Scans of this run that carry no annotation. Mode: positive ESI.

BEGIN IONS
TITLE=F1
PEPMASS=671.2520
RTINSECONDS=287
149.0582 45
155.0691 34
163.0741 57
164.0780 26
343.1536 32
544.2421 28
650.3047 42
651.3152 100
652.3148 24
668.3380 46
END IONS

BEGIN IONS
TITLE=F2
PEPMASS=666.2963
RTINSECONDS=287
111.0424 21
127.0748 6
155.0682 87
156.0710 16
173.0801 13
217.1062 11
365.1312 6
649.3046 100
650.3094 51
651.3158 13
END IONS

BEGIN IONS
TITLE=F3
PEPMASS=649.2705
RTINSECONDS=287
111.0431 8
149.0585 13
155.0694 13
217.1023 8
261.1119 8
335.2194 14
337.1036 100
338.1094 16
365.1298 11
396.1681 8
END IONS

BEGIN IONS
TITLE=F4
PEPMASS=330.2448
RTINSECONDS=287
104.0699 12
105.0317 13
106.0353 3
122.0777 4
123.0063 3
127.1172 4
149.0584 100
150.0624 11
286.2840 3
312.2538 14
END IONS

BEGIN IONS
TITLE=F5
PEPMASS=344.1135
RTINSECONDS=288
105.0330 42
121.0674 6
149.0952 6
156.0794 8
163.0742 100
164.0765 25
181.0624 7
213.1288 6
316.1535 6
342.2693 9
END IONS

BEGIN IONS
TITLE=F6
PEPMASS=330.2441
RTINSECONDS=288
104.0702 3
105.0316 22
105.0793 4
142.0292 3
149.0584 100
150.0623 10
161.1321 3
167.1020 3
277.2171 3
294.2328 3
END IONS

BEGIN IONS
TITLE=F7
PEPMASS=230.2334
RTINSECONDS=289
105.0306 37
107.0861 40
117.0021 35
128.9529 33
149.0567 35
198.2193 35
200.0710 42
209.0591 35
212.2350 100
213.2466 47
END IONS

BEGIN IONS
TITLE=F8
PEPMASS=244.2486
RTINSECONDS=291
109.1057 66
113.0596 56
121.0583 54
127.1106 49
133.1016 54
134.1082 51
149.0929 49
151.1073 51
184.1629 73
226.2518 100
END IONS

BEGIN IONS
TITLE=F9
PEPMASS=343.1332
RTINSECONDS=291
105.0311 65
106.0386 6
113.0575 8
113.0934 6
163.0741 100
164.0801 13
224.1288 6
229.0548 6
302.2059 6
327.1931 6
END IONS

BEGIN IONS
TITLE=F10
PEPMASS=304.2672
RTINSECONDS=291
111.1254 9
151.0755 8
219.1886 8
256.2677 13
268.2593 35
269.2682 21
285.2730 28
286.2720 100
287.2729 22
288.2791 9
END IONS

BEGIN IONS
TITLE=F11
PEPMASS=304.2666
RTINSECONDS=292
105.0651 9
118.0821 13
139.1063 9
250.2510 14
256.2602 32
268.2611 74
269.2637 22
285.2751 19
286.2707 100
287.2766 21
END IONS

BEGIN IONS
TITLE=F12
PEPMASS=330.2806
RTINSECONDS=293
91.0600 3
105.0317 13
106.0357 2
147.1039 2
149.0583 100
150.0631 10
294.2769 18
295.2805 8
299.0755 3
313.2941 3
END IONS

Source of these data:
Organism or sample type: Homo sapiens
Acquired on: maXis
Run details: material: skin swab
Project: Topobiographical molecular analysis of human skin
